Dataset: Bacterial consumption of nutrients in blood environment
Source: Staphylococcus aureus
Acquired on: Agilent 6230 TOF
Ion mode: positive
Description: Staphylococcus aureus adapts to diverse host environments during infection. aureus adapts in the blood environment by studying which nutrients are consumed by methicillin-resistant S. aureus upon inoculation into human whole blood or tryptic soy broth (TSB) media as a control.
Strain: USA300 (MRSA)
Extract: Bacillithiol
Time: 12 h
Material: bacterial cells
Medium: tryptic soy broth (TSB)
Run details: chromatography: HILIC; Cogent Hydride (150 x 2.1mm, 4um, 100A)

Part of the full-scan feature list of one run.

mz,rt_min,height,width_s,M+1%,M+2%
212.178,13.98,8.8e3,6,-,-
768.538,13.98,7.4e3,12,54,-
227.128,13.98,7.3e3,36,-,-
264.107,13.98,6.4e3,95,-,-
322.249,13.99,6.2e3,26,-,-
242.087,14.01,1.5e4,43,-,-
351.291,14.01,9.2e3,8,-,-
201.178,14.01,7.2e3,6,-,-
243.117,14.03,6.5e3,91,-,-
132.613,14.03,5.9e3,6,-,-
782.487,14.03,5.6e3,37,-,-
725.472,14.03,5.5e3,31,-,-
144.121,14.04,7.1e3,81,-,-
322.245,14.04,6.5e3,14,-,-
233.076,14.04,5.7e3,9,-,-
850.542,14.06,2.2e4,12,52,23
184.085,14.06,8.8e3,47,-,-
425.782,14.08,3.3e4,11,58,-
882.568,14.08,1.7e4,13,58,23
91.075,14.08,6.6e3,17,-,-
195.126,14.08,5.6e3,11,-,-
243.058,14.11,7.2e3,70,-,-
132.108,14.13,1.3e4,9,-,-
403.325,14.14,1.5e4,12,-,-
201.182,14.18,8.2e3,30,-,-
393.303,14.18,8.0e3,20,-,-
226.194,14.18,7.8e3,12,-,-
131.572,14.18,7.1e3,126,-,-
391.788,14.21,6.0e3,14,71,-
242.090,14.24,1.5e4,30,-,-
213.116,14.24,8.9e3,24,-,-
171.103,14.28,7.8e3,143,-,-
394.256,14.28,5.7e3,32,-,-
268.253,14.33,7.3e3,12,-,-
280.196,14.33,5.8e3,21,-,-
365.176,14.34,8.2e3,165,-,-
205.161,14.38,1.2e4,14,-,-
381.221,14.39,5.7e3,57,-,-
224.183,14.43,6.9e3,21,-,-
279.083,14.43,5.8e3,11,-,-
350.327,14.44,7.9e3,27,-,-
195.125,14.49,6.3e3,10,-,-
144.121,14.53,6.3e3,6,-,-
285.092,14.54,6.6e3,15,-,-
361.242,14.56,1.6e4,19,-,-
215.132,14.58,7.3e3,89,-,-
227.129,14.58,6.4e3,34,-,-
413.230,14.58,5.5e3,173,-,-
228.200,14.61,5.9e3,170,-,-
139.564,14.63,3.5e4,13,-,-
350.331,14.63,8.4e3,64,-,-
242.090,14.64,1.5e4,16,-,-
132.112,14.64,1.4e4,56,-,-
561.373,14.66,5.8e3,18,80,-
285.096,14.68,6.3e3,17,-,-
407.319,14.69,7.7e3,19,-,-
144.117,14.71,6.8e3,11,-,-
243.120,14.71,5.5e3,9,-,-
408.318,14.73,6.3e3,34,-,-
206.070,14.74,5.8e3,91,-,-
227.126,14.76,5.9e3,14,-,-
178.138,14.78,4.9e4,15,22,-
235.147,14.79,5.6e3,5,-,-
355.268,14.81,5.7e3,9,-,-
184.089,14.83,8.9e3,31,-,-
209.081,14.84,7.2e3,35,-,-
235.143,14.86,5.9e3,6,-,-
335.259,14.86,5.7e3,23,-,-
207.676,14.88,7.5e3,14,-,-
374.170,14.88,5.9e3,110,-,-
103.124,14.89,1.1e4,143,-,-
144.122,14.89,6.8e3,18,-,-
300.162,14.91,6.1e3,37,-,-
285.092,14.93,6.6e3,23,-,-
195.114,14.96,7.1e3,7,-,-
144.119,14.96,6.8e3,18,-,-
383.154,14.98,2.5e4,118,-,-
132.109,14.98,1.4e4,7,-,-
242.094,14.99,1.4e4,31,-,-
83.050,15.01,1.5e4,174,-,-
91.073,15.03,7.8e3,54,-,-
243.118,15.03,6.7e3,20,-,-
300.167,15.04,5.7e3,6,-,-
399.255,15.06,6.3e3,25,-,-
279.084,15.06,5.6e3,17,-,-
384.163,15.08,6.5e3,113,-,-
305.147,15.08,5.9e3,9,-,-
209.083,15.09,7.2e3,18,-,-
132.112,15.11,1.4e4,20,-,-
258.044,15.16,6.9e3,84,-,-
215.131,15.19,6.3e3,71,-,-
195.125,15.19,5.9e3,12,-,-
183.089,15.23,2.8e4,164,-,-
297.065,15.24,6.1e3,106,-,-
246.092,15.28,4.9e4,142,-,-
91.073,15.28,7.0e3,27,-,-
425.302,15.28,5.8e3,43,-,-
280.259,15.31,6.4e3,24,-,-
285.094,15.31,6.4e3,21,-,-
526.369,15.33,1.0e4,19,65,-
